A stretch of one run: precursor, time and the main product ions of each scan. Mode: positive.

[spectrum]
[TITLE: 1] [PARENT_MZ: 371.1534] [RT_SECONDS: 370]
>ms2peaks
190.9490 (80)
203.1114 (95)
237.2082 (67)
284.0281 (68)
342.6755 (79)
350.9169 (72)
353.1937 (100)
353.2278 (82)
369.1533 (91)
369.1832 (71)

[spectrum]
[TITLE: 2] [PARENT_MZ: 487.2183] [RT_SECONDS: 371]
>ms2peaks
102.0666 (34)
227.1973 (32)
375.4026 (31)
402.1785 (34)
416.8957 (31)
419.1798 (40)
420.1763 (44)
437.1826 (100)
485.3199 (35)
485.3568 (31)

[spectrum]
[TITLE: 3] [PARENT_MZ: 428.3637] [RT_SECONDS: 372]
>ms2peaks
301.1655 (3)
309.2787 (100)
310.2801 (20)
311.2862 (3)
345.7838 (4)
369.2011 (3)
407.1582 (4)

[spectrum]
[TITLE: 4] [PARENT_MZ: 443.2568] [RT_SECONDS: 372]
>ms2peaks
151.1006 (16)
195.1250 (34)
216.1194 (11)
321.2057 (10)
363.3080 (100)
364.3105 (22)
384.1578 (14)
419.1698 (24)
425.1935 (12)
437.1857 (23)

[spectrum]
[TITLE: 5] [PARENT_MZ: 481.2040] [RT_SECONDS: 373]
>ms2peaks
223.1397 (25)
225.1464 (27)
287.1907 (20)
331.2141 (29)
357.2258 (22)
375.2368 (23)
376.2489 (23)
401.2532 (30)
419.2685 (100)
420.2761 (29)

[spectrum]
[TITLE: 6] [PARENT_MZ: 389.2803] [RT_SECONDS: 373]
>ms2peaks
135.0658 (100)
135.1131 (27)
177.1581 (31)
237.2209 (56)
255.2307 (42)
353.2753 (35)
369.1655 (72)
371.2487 (28)
371.2753 (45)
387.1717 (83)

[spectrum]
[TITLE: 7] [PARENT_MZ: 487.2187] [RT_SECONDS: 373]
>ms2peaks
121.1110 (44)
227.1980 (96)
262.1710 (43)
330.1768 (68)
393.2074 (63)
401.1985 (56)
407.2653 (50)
420.8582 (44)
453.3018 (56)
485.2024 (100)

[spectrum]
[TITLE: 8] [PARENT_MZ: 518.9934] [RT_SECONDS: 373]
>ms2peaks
83.0493 (26)
177.1143 (34)
233.0665 (26)
321.9296 (28)
475.7615 (38)
480.4821 (26)
498.4940 (69)
507.5052 (100)
507.9973 (26)
517.3054 (29)

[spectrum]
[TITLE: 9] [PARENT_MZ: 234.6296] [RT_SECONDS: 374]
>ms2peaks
121.0963 (14)
128.9869 (39)
176.9818 (27)
190.0943 (27)
199.0613 (44)
215.1156 (43)
216.1306 (35)
223.1249 (100)
223.2542 (34)
232.1289 (39)

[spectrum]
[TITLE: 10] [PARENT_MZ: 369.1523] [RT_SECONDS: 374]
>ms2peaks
136.9235 (70)
155.1473 (100)
174.9747 (72)
176.1327 (75)
190.9508 (59)
223.9314 (83)
237.2299 (57)
345.2400 (61)
347.3860 (97)
367.1833 (55)

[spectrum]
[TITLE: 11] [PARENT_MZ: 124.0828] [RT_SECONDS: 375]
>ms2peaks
105.0019 (12)
124.0858 (100)

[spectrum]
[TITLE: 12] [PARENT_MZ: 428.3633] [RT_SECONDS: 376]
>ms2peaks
309.2792 (100)
310.2802 (22)
311.2819 (3)

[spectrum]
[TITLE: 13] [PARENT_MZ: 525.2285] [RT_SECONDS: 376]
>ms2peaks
189.0464 (25)
225.1470 (13)
261.1747 (14)
269.1747 (18)
313.2014 (14)
331.2155 (37)
401.2503 (15)
419.2718 (21)
445.2858 (100)
446.2841 (24)

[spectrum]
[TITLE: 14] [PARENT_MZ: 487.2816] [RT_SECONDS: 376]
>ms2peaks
133.0852 (26)
175.0774 (9)
232.0854 (11)
243.0900 (10)
314.8369 (9)
407.3311 (100)
408.3348 (39)
429.8277 (10)
445.0965 (14)
485.2933 (12)

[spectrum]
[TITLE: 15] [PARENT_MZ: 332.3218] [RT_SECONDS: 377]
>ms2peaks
91.0723 (16)
164.9884 (21)
195.1868 (25)
237.8594 (13)
240.2666 (100)
288.0196 (22)
296.0961 (15)
296.1889 (12)
309.9163 (22)
313.2853 (15)

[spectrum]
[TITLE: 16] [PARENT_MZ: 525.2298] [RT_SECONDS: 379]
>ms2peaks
133.0844 (20)
227.1995 (100)
227.2370 (24)
228.2040 (25)
287.8776 (21)
305.3711 (20)
311.2151 (25)
419.2773 (23)
509.3701 (29)
522.2598 (21)

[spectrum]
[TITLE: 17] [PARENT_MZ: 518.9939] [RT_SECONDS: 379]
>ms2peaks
239.1382 (34)
330.9830 (40)
395.4850 (41)
412.2827 (51)
488.0469 (36)
498.4933 (58)
507.4999 (70)
507.9828 (49)
517.2982 (55)
517.3726 (100)

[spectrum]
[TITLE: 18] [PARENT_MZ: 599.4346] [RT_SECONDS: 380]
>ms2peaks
311.2180 (100)
312.2221 (35)
313.2249 (5)
517.3693 (24)
518.3699 (9)
519.3724 (4)

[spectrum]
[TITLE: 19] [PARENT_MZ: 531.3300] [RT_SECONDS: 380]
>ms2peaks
360.9315 (43)
381.2086 (45)
387.8483 (64)
445.4850 (39)
448.0244 (38)
451.3665 (100)
452.3648 (39)
498.4921 (40)
505.7312 (38)
529.3320 (45)

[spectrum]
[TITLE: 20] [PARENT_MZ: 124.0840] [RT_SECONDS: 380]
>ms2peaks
123.0914 (44)
124.0391 (38)
124.0876 (100)
124.1227 (16)

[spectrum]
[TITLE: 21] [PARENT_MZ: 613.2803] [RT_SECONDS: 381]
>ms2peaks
189.0437 (41)
225.0651 (37)
233.0699 (44)
281.0939 (31)
323.3808 (36)
406.7853 (31)
428.8535 (35)
445.2820 (47)
489.3032 (30)
533.3384 (100)

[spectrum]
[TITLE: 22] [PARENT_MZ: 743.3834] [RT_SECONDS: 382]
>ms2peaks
177.1094 (11)
180.1155 (13)
362.7815 (14)
379.1931 (14)
416.2262 (11)
483.3692 (100)
484.3764 (32)
513.0939 (11)
556.2224 (12)
621.7504 (13)

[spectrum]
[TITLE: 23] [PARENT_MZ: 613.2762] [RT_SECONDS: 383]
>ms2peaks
81.0694 (68)
143.1053 (67)
177.1167 (59)
233.0709 (75)
277.0970 (92)
365.8068 (61)
477.1813 (63)
526.0527 (63)
533.3340 (100)
558.7100 (56)

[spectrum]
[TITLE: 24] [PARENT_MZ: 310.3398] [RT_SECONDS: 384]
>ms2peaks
117.0877 (100)
185.0743 (98)
237.1114 (69)
253.2827 (69)
282.9144 (87)
287.0813 (68)
292.1625 (79)
293.2218 (77)
308.2605 (79)
308.3246 (76)

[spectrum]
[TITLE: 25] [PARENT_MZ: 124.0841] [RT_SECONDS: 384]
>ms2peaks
104.9706 (5)
105.0720 (14)
124.0849 (100)

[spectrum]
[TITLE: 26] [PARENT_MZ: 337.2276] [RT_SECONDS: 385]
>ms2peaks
211.1735 (100)
235.0751 (60)
255.1606 (59)
277.1118 (70)
278.2807 (94)
291.9413 (70)
293.9229 (82)
299.8920 (64)
300.9010 (99)
307.1358 (46)

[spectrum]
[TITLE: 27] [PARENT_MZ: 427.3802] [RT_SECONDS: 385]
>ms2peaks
309.2770 (7)
324.3256 (100)
325.3289 (30)

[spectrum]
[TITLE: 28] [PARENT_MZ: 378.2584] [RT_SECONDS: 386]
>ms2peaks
135.0170 (12)
140.0372 (100)
150.0906 (11)
167.1456 (12)
303.1774 (13)
339.3770 (17)
358.3130 (15)
361.3633 (13)
363.2223 (13)
378.2613 (48)

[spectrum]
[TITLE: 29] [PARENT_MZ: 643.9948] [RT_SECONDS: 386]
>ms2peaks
133.0899 (14)
194.1224 (15)
208.1511 (17)
227.2022 (100)
239.1316 (15)
277.1033 (14)
475.2877 (15)
556.2343 (13)
561.3944 (20)
628.2862 (15)

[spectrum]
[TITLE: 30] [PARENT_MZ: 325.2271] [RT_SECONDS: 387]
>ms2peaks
184.2043 (48)
193.1143 (71)
201.1257 (41)
235.2120 (52)
283.2596 (81)
300.9108 (30)
308.9030 (100)
309.2805 (34)
310.3016 (47)

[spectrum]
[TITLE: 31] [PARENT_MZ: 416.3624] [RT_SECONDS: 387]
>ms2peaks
117.0505 (9)
187.0478 (7)
189.0411 (8)
283.2639 (100)
284.2591 (8)
293.9245 (7)
299.0445 (8)
329.8949 (8)
356.2477 (7)
365.2296 (7)

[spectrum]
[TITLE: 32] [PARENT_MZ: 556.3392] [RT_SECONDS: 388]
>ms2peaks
89.0588 (62)
133.0833 (46)
309.1737 (18)
389.4053 (22)
456.1001 (22)
543.3026 (22)
545.3448 (18)
546.0656 (18)
553.3743 (18)
553.8585 (100)

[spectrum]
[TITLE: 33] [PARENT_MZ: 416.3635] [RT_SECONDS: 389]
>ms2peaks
115.0863 (10)
133.0677 (8)
203.0296 (10)
207.0553 (8)
283.2659 (100)
284.2659 (21)
290.9229 (9)
291.1417 (10)
360.8550 (11)
380.3773 (12)

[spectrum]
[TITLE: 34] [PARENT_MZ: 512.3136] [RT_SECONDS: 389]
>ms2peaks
133.0868 (96)
177.1113 (63)
375.2055 (42)
498.4911 (100)
498.9884 (47)
501.8316 (57)
507.4982 (60)
509.3109 (46)
509.8136 (40)
510.3220 (52)

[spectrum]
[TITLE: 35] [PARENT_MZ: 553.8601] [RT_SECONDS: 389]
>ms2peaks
227.2013 (100)
227.2251 (44)
227.2819 (41)
272.1906 (41)
363.8410 (52)
420.8136 (47)
465.2720 (51)
468.1547 (42)
536.9993 (39)
551.1721 (60)

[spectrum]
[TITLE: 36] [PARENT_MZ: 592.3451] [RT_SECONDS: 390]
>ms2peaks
83.0877 (37)
118.0588 (38)
177.1254 (40)
181.0599 (47)
227.2015 (61)
245.0732 (47)
312.8731 (40)
467.2696 (42)
589.3934 (100)
589.8594 (38)

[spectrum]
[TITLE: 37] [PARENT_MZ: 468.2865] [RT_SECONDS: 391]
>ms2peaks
99.0461 (66)
169.1900 (91)
188.1131 (55)
310.2770 (65)
333.1895 (68)
390.8604 (58)
395.1721 (57)
455.2249 (63)
465.7932 (100)
466.1799 (62)

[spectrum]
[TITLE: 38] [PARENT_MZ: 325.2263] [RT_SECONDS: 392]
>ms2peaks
153.0658 (42)
235.2074 (62)
239.1049 (49)
299.1239 (50)
301.1334 (38)
301.1792 (100)
303.1910 (47)
307.2086 (39)
315.9247 (45)
323.1280 (48)

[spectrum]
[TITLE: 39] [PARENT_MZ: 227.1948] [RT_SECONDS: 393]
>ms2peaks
97.0633 (25)
109.1014 (20)
121.1005 (33)
135.1114 (35)
136.0076 (21)
139.0025 (28)
153.1202 (37)
191.1808 (100)
209.1886 (89)
227.1955 (49)

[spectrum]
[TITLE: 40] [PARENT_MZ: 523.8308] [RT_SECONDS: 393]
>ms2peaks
190.0852 (7)
223.1768 (7)
227.2011 (100)
228.2013 (15)
342.1927 (7)
377.2287 (7)
414.2951 (10)
480.4897 (7)
507.4986 (7)
509.4070 (12)

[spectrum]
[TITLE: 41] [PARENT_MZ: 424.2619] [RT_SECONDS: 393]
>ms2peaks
89.0741 (80)
111.0818 (73)
113.0697 (73)
189.0392 (100)
250.9638 (89)
273.8865 (83)
301.0950 (82)
304.8639 (99)
324.3367 (96)
388.0143 (76)

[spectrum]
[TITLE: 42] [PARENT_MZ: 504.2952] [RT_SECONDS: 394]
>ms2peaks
103.0720 (19)
160.0903 (12)
175.1365 (10)
227.1984 (100)
277.0986 (10)
291.1421 (11)
303.1785 (10)
329.2585 (10)
345.6536 (9)
390.9853 (10)

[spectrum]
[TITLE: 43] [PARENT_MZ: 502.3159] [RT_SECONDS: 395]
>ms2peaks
147.1068 (10)
173.0989 (11)
227.1984 (100)
229.2040 (11)
267.1582 (11)
291.1532 (14)
349.8502 (12)
441.9970 (11)
499.7802 (11)
500.2512 (10)

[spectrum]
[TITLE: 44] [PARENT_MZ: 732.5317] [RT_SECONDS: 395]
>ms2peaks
89.0638 (66)
117.0972 (32)
124.0808 (36)
133.0850 (100)
347.3056 (33)
423.8134 (33)
442.3068 (40)
471.9777 (40)
488.2719 (32)
697.9989 (44)

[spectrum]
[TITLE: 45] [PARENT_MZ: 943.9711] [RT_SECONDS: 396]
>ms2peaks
89.0565 (10)
187.0752 (11)
415.1474 (11)
421.2425 (9)
424.7123 (10)
565.9797 (11)
628.0784 (12)
673.6959 (9)
859.4803 (9)
941.6108 (100)

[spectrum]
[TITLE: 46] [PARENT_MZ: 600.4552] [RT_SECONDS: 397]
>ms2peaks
117.0905 (25)
133.0851 (28)
285.1113 (36)
310.2813 (36)
355.3406 (31)
428.0784 (33)
440.9809 (24)
583.4402 (58)
598.4112 (24)
598.4703 (100)

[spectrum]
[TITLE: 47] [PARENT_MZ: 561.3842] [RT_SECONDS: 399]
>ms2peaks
103.0739 (100)
111.0814 (86)
199.0600 (67)
267.1690 (80)
285.2743 (75)
353.8881 (89)
364.8954 (68)
371.2921 (69)
416.4224 (92)
443.1302 (71)

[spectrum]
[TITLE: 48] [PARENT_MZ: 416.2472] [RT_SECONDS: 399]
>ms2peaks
184.1799 (30)
227.2025 (100)
228.2169 (34)
281.1899 (33)
294.1819 (35)
315.2553 (38)
397.1680 (52)
407.8583 (32)
413.1751 (32)
413.7513 (34)

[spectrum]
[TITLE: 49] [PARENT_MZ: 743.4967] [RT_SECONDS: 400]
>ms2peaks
103.0725 (11)
147.0997 (28)
191.1246 (6)
227.2013 (100)
228.2044 (27)
235.1481 (7)
283.2625 (11)
359.2899 (10)
400.2281 (6)
741.4484 (6)

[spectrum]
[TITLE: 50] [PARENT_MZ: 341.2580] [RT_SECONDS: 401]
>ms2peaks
186.2199 (33)
187.1088 (47)
240.2418 (87)
263.9395 (52)
297.1642 (49)
298.9120 (60)
304.9702 (100)
309.9250 (82)
314.2274 (47)
339.2769 (21)

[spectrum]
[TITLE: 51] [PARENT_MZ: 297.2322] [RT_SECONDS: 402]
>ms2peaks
121.1002 (69)
127.1067 (77)
167.1772 (99)
195.1149 (69)
197.1987 (100)
266.9503 (82)
268.9064 (93)

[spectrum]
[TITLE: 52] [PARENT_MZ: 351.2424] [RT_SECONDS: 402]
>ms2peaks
133.9729 (77)
151.0961 (40)
158.1206 (65)
241.0714 (43)
245.0472 (57)
289.2704 (100)
312.2270 (41)
322.3870 (64)
331.3123 (42)
349.2597 (41)

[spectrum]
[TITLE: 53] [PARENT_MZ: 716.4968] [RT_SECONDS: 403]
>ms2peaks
107.1002 (10)
197.1016 (12)
227.1991 (100)
277.0890 (14)
313.1942 (12)
452.2722 (10)
518.8323 (10)
537.2766 (14)
599.3516 (11)
619.3763 (11)

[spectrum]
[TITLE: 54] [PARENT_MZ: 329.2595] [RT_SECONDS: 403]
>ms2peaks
107.0850 (20)
109.1000 (56)
113.1288 (41)
123.1158 (42)
219.2052 (36)
237.2238 (100)
238.2203 (37)
310.2094 (21)
311.2575 (53)
327.1168 (21)

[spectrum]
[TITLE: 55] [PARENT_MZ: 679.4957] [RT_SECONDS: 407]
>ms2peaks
174.0735 (4)
351.2514 (100)
352.2514 (19)
426.2804 (3)
677.3992 (5)
677.4407 (7)
677.5063 (6)

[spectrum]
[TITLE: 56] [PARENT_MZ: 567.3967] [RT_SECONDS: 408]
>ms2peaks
89.0600 (16)
101.0566 (14)
109.1007 (12)
182.0621 (13)
207.1316 (16)
227.2008 (100)
228.1992 (12)
259.8752 (13)
445.8581 (17)
565.3280 (15)

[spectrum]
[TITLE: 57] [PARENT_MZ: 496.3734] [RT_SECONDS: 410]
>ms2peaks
227.1996 (100)
228.2037 (18)
229.2058 (3)
479.3553 (3)

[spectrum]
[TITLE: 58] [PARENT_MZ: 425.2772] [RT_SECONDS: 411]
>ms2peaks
95.0813 (57)
107.0838 (78)
238.0859 (88)
287.1879 (65)
299.9645 (59)
339.8976 (97)
353.1550 (68)
408.2002 (84)
423.1902 (100)
423.3279 (83)

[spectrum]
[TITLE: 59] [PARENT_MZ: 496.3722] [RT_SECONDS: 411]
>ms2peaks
147.1005 (5)
161.1132 (4)
227.1992 (100)
228.2026 (18)
359.2827 (3)
479.3435 (4)

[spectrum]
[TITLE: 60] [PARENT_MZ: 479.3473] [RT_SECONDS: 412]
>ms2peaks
162.9869 (11)
203.0207 (8)
223.0986 (9)
227.2001 (100)
284.8591 (11)
315.2220 (10)
426.7802 (9)
439.2047 (16)
442.3120 (8)
462.3188 (9)

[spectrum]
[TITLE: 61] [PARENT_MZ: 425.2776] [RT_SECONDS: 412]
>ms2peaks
175.9285 (100)
183.9522 (73)
260.8716 (61)
293.2015 (57)
353.1459 (66)
397.3871 (75)
402.6707 (68)
406.8429 (74)
412.8609 (74)
418.7443 (75)

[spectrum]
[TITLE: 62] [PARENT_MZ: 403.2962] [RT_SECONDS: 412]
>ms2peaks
95.0888 (20)
99.0408 (18)
109.0988 (17)
129.0539 (46)
181.0867 (19)
240.1024 (22)
260.1427 (21)
325.2749 (100)
388.3067 (21)
401.2714 (16)

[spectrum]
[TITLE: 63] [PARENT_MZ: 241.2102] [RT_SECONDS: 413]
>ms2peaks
94.0718 (37)
113.1248 (43)
118.9993 (30)
121.0982 (38)
123.1171 (32)
205.1237 (31)
205.1945 (62)
211.0876 (36)
223.2039 (100)
225.2205 (41)

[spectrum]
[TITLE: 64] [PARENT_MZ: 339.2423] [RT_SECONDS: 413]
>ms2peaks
121.0634 (48)
130.9986 (100)
172.9798 (38)
208.1190 (76)
317.1948 (39)
317.2301 (42)
320.6524 (86)
337.1021 (51)
337.1244 (60)
337.2758 (41)

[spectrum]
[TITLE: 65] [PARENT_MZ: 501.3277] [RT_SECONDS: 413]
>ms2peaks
94.9812 (59)
249.0695 (76)
263.1248 (63)
277.0942 (53)
282.2257 (73)
311.2937 (74)
339.2138 (100)
418.8527 (59)
441.3370 (74)
498.4877 (57)

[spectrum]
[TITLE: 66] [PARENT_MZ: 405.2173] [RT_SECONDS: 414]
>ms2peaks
83.0477 (10)
148.0661 (7)
149.0233 (5)
179.1817 (6)
229.0731 (4)
261.8322 (7)
303.1884 (7)
325.2720 (100)
326.2800 (28)
403.2781 (19)

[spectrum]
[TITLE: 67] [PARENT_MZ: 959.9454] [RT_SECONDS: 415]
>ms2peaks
225.0517 (92)
241.0611 (77)
378.1159 (69)
407.3155 (65)
461.8569 (100)
482.3754 (74)
521.8021 (87)
691.4570 (76)
839.2721 (76)
921.5316 (69)

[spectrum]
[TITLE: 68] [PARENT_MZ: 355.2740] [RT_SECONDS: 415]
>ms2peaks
93.0302 (70)
133.0798 (57)
199.0617 (65)
263.2331 (100)
288.9185 (76)
308.0454 (58)
314.8990 (65)
322.1566 (71)
331.3034 (77)
338.8731 (76)

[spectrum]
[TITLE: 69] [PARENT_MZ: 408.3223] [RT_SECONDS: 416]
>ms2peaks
219.1946 (3)
221.1361 (4)
227.2003 (100)
228.2033 (22)
326.2701 (4)
369.0744 (3)
375.1778 (4)
391.3039 (8)
392.3212 (4)
393.2294 (4)

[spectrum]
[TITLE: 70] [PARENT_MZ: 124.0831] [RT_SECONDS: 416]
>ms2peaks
89.0199 (10)
124.0867 (100)

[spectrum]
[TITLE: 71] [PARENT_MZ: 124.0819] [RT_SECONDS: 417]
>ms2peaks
105.4346 (100)

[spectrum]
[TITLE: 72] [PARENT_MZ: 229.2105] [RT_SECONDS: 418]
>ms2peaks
85.1004 (100)
97.0983 (20)
103.0733 (28)
111.0807 (32)
153.1228 (31)
159.1392 (23)
177.0192 (20)
202.1882 (20)
205.0115 (24)
210.9466 (25)

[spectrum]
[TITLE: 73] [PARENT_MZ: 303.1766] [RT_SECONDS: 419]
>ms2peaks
107.0660 (29)
247.2388 (35)
251.1248 (34)
257.2234 (35)
261.1053 (40)
267.1628 (35)
285.1502 (58)
285.1704 (100)
286.1798 (50)
301.2092 (29)

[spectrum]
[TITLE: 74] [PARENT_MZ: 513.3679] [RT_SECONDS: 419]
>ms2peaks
255.2337 (38)
285.1728 (27)
303.1829 (100)
304.1925 (17)
321.1921 (22)
495.3718 (36)
496.3740 (13)
497.3721 (16)
498.4992 (21)
511.3019 (11)

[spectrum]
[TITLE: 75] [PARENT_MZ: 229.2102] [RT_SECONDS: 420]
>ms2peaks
85.1129 (18)
88.0715 (5)
101.0618 (24)
117.0884 (28)
133.9927 (23)
134.9692 (22)
173.0925 (8)
229.2120 (100)

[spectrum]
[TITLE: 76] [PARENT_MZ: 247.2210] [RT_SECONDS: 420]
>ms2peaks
93.0728 (21)
111.1149 (27)
124.0847 (29)
187.0939 (16)
203.1368 (30)
204.1466 (20)
206.1371 (19)
209.1918 (17)
229.2158 (100)
230.2230 (17)

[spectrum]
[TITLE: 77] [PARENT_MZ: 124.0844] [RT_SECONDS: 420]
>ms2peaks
107.0388 (2)
107.0859 (11)
124.0881 (100)

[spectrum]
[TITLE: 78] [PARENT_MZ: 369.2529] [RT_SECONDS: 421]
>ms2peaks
115.0681 (65)
218.9903 (46)
231.0646 (100)
237.1247 (48)
268.2696 (40)
291.8576 (57)
299.2366 (51)
331.1913 (50)
346.1722 (53)
362.1780 (57)

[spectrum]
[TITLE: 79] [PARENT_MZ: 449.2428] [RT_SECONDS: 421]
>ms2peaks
231.0510 (4)
303.1600 (4)
344.3365 (4)
363.8747 (5)
365.0101 (4)
369.2950 (100)
370.3005 (23)
371.3040 (6)
375.0194 (5)
415.1842 (4)

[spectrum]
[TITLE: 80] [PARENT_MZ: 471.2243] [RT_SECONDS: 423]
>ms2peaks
196.1224 (46)
239.9293 (39)
243.1953 (30)
275.1064 (37)
284.1694 (28)
391.2765 (38)
391.3434 (100)
392.3610 (47)
453.1829 (35)
455.1326 (33)

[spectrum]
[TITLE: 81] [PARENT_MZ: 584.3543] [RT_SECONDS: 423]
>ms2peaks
147.1024 (5)
191.1783 (4)
221.1366 (4)
255.2325 (56)
256.2317 (9)
315.2105 (4)
548.8524 (5)
581.8829 (15)
582.4758 (3)
584.3628 (100)

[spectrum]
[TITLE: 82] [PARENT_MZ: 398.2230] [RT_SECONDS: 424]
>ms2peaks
149.0226 (100)
223.0389 (11)
233.1175 (18)
240.1022 (27)
266.0822 (15)
267.0838 (22)
268.0942 (30)
296.1320 (7)
297.1331 (10)
369.1955 (19)

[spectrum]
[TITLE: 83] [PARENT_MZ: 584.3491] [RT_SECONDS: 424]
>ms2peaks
103.0746 (29)
118.0841 (7)
255.2312 (100)
256.2348 (24)
258.2503 (11)
440.2128 (8)
581.3591 (8)
581.8961 (24)
582.3614 (15)
582.3916 (16)

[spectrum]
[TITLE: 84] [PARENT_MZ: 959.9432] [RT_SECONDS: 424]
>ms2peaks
101.0655 (67)
253.1818 (78)
254.1333 (100)
292.9943 (80)
414.3290 (96)
515.2703 (63)
602.0133 (68)
614.7158 (70)
852.5686 (69)
938.5800 (94)

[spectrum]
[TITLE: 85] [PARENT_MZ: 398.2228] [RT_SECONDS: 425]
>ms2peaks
83.0872 (11)
149.0226 (100)
167.0349 (6)
224.1028 (7)
233.1159 (12)
240.1057 (24)
252.0624 (15)
269.2003 (7)
309.9760 (6)
341.1305 (10)

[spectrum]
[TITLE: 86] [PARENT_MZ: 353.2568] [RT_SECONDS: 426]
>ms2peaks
95.0730 (61)
203.0201 (78)
289.2873 (60)
295.1951 (71)
297.1774 (61)
312.1928 (100)
330.2083 (95)
331.2199 (61)
334.0072 (89)
334.3073 (84)

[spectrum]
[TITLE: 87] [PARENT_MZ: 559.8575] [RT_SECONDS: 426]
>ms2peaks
103.0749 (9)
147.0992 (5)
228.1571 (5)
255.2303 (100)
256.2330 (6)
261.1508 (5)
333.1974 (9)
488.3214 (6)
528.9836 (5)
557.8935 (5)

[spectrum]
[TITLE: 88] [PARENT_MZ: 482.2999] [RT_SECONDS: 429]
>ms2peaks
103.0753 (17)
133.0858 (29)
177.1198 (18)
243.1338 (7)
255.2311 (100)
256.2383 (19)
310.9137 (8)
377.2267 (7)
417.8670 (7)
471.3253 (9)

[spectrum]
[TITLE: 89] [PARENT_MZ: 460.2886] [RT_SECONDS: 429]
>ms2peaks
85.0259 (32)
133.0842 (91)
177.1133 (100)
219.1246 (56)
353.8511 (51)
365.0865 (34)
449.2995 (44)
457.3009 (47)
458.3431 (87)
458.3832 (40)

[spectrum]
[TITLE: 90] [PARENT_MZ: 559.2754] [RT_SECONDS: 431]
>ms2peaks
111.1134 (15)
225.0653 (13)
239.0845 (11)
261.0667 (11)
317.1997 (18)
439.3380 (100)
442.3386 (12)
455.3361 (19)
479.3326 (48)
557.2463 (11)

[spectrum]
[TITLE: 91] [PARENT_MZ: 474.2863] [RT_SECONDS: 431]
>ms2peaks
103.0728 (8)
147.1002 (10)
231.1342 (7)
255.2315 (100)
256.2322 (22)
350.2578 (9)
391.3456 (8)
471.2954 (17)
471.8099 (10)
472.3155 (9)

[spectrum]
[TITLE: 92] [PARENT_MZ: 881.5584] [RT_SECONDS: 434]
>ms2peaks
123.1123 (100)
184.0557 (70)
199.0956 (69)
227.0543 (69)
257.2345 (62)
743.4042 (67)
774.4789 (97)
788.6198 (79)
877.5238 (73)
878.0256 (71)

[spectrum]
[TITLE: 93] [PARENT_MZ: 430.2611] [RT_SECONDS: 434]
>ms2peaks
147.0647 (31)
165.0771 (34)
212.2102 (45)
249.1342 (37)
255.2311 (100)
256.2336 (27)
257.1427 (23)
327.0929 (25)
427.7686 (24)
428.2658 (24)

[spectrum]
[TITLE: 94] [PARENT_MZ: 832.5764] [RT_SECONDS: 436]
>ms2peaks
171.1056 (9)
255.2317 (100)
256.2377 (18)
284.1273 (8)
300.9038 (10)
405.2581 (9)
469.2464 (9)
527.7416 (11)
616.6172 (12)
828.9706 (13)

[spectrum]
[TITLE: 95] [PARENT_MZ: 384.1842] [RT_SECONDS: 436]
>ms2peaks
239.0616 (48)
272.0619 (100)
273.0668 (48)
275.0591 (67)
322.9555 (39)
367.1964 (39)

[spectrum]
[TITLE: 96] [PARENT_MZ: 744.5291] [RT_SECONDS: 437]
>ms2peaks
103.0741 (5)
147.1019 (4)
255.2309 (100)
256.2352 (14)

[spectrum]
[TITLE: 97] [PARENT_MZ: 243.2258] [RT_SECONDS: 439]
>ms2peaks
95.0851 (78)
149.1268 (76)
150.9741 (68)
193.1402 (51)
201.1838 (42)
212.1460 (100)
233.0432 (45)

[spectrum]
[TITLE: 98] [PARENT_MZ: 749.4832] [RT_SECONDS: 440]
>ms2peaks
194.9124 (47)
311.2886 (100)
368.8368 (50)
435.2142 (56)
460.7851 (44)
533.1780 (40)
623.7838 (44)
691.3854 (40)
738.4890 (54)
747.4949 (69)

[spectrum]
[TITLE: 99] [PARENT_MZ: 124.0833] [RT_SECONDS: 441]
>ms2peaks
123.0893 (31)
124.0327 (16)
124.0858 (100)

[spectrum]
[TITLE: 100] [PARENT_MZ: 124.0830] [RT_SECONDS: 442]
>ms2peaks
97.0966 (15)
124.0853 (100)

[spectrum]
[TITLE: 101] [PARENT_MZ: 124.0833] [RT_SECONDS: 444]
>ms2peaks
124.0364 (15)
124.0860 (100)

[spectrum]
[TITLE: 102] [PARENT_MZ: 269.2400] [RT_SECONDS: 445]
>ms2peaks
95.0960 (30)
107.0850 (32)
138.9060 (38)
149.1315 (26)
199.1690 (27)
233.2260 (100)
234.2327 (31)
251.2650 (27)
252.2366 (52)
269.2421 (35)

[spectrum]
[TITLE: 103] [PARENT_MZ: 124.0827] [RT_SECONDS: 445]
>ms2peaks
83.0625 (16)
124.0849 (100)

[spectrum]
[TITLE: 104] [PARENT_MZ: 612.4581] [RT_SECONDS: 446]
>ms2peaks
118.0868 (31)
173.1319 (29)
255.2333 (100)
311.2925 (81)
357.3342 (30)
359.1816 (30)
406.3344 (30)
595.4612 (36)
598.9193 (30)
609.4146 (29)

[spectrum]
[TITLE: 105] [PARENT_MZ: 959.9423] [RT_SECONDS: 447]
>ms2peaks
125.1005 (88)
293.2090 (76)
317.0051 (73)
339.1813 (82)
591.0623 (100)
634.9545 (64)
642.1346 (71)
742.6762 (76)
790.0399 (90)
957.9913 (94)

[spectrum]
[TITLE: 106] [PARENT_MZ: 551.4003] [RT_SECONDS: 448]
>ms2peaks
132.0912 (21)
255.2321 (100)
309.2834 (21)
311.2885 (17)
319.2013 (22)
333.1595 (19)
393.2039 (17)
450.2511 (16)
456.7485 (19)
529.0094 (15)

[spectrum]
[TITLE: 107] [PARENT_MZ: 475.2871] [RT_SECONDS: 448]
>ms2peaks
94.0703 (26)
251.0440 (100)
252.0524 (21)
314.2728 (24)
320.2662 (26)
335.6691 (28)
363.1784 (75)
419.2355 (43)
436.9827 (30)
451.3879 (24)

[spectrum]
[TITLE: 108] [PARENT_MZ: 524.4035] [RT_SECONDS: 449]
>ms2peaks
255.2316 (100)
256.2342 (9)

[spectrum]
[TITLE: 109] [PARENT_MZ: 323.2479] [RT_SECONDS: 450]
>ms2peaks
251.0409 (71)
281.1461 (100)
287.1444 (67)
289.1466 (57)
321.2357 (68)

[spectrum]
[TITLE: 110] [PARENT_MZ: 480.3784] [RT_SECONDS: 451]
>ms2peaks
103.0682 (5)
255.2303 (100)
256.2335 (12)
305.0384 (3)
478.7031 (4)

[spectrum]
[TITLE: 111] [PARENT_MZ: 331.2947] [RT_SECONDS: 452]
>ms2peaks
109.0669 (76)
134.0986 (62)
147.0831 (83)
161.1121 (90)
173.0014 (62)
211.0580 (35)
306.8699 (43)
313.2018 (30)
313.2887 (100)

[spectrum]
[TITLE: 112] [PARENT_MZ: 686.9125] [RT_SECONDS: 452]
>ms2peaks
95.0840 (96)
209.0742 (58)
281.2530 (59)
369.2859 (60)
428.2305 (88)
502.2664 (100)
618.7783 (61)
683.5115 (82)
684.2857 (66)
685.3428 (60)

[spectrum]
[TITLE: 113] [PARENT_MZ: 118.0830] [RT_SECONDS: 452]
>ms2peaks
82.0123 (11)
118.0837 (100)

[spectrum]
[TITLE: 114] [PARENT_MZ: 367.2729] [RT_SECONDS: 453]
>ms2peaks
181.2047 (30)
228.1795 (100)
365.1412 (92)

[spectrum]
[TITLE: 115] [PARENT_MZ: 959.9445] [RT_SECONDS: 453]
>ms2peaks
143.1060 (94)
269.0656 (78)
333.1559 (64)
335.1496 (67)
370.1949 (94)
465.3664 (100)
486.2570 (70)
609.3693 (92)
796.6681 (85)
942.2451 (85)

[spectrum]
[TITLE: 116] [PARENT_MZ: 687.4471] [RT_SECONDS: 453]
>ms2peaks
117.0818 (68)
163.1142 (94)
255.1030 (100)
285.2588 (54)
370.8621 (100)
463.1745 (68)
532.3528 (60)
583.7865 (62)
655.0933 (60)
678.7160 (81)

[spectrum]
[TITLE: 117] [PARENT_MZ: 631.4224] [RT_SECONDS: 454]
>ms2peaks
147.0981 (51)
157.1226 (50)
170.1145 (46)
261.1451 (53)
310.6628 (51)
311.2930 (88)
571.6901 (55)
628.8959 (89)
628.9424 (56)
629.4263 (100)

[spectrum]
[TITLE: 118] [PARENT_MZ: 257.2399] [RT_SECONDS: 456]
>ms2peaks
101.0565 (100)
103.0727 (89)
107.9636 (60)
171.0741 (51)
191.1618 (85)
216.1420 (71)
221.1937 (54)
221.8849 (57)
239.0026 (76)
251.2556 (21)

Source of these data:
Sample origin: Homo sapiens
Mass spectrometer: maXis
Method: C18 reverse phase, ESI positive, maXis
Extract: ethanol-water 1:1
Material: facial skin swab
Clinical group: healthy
Title: Shiseido skin samples
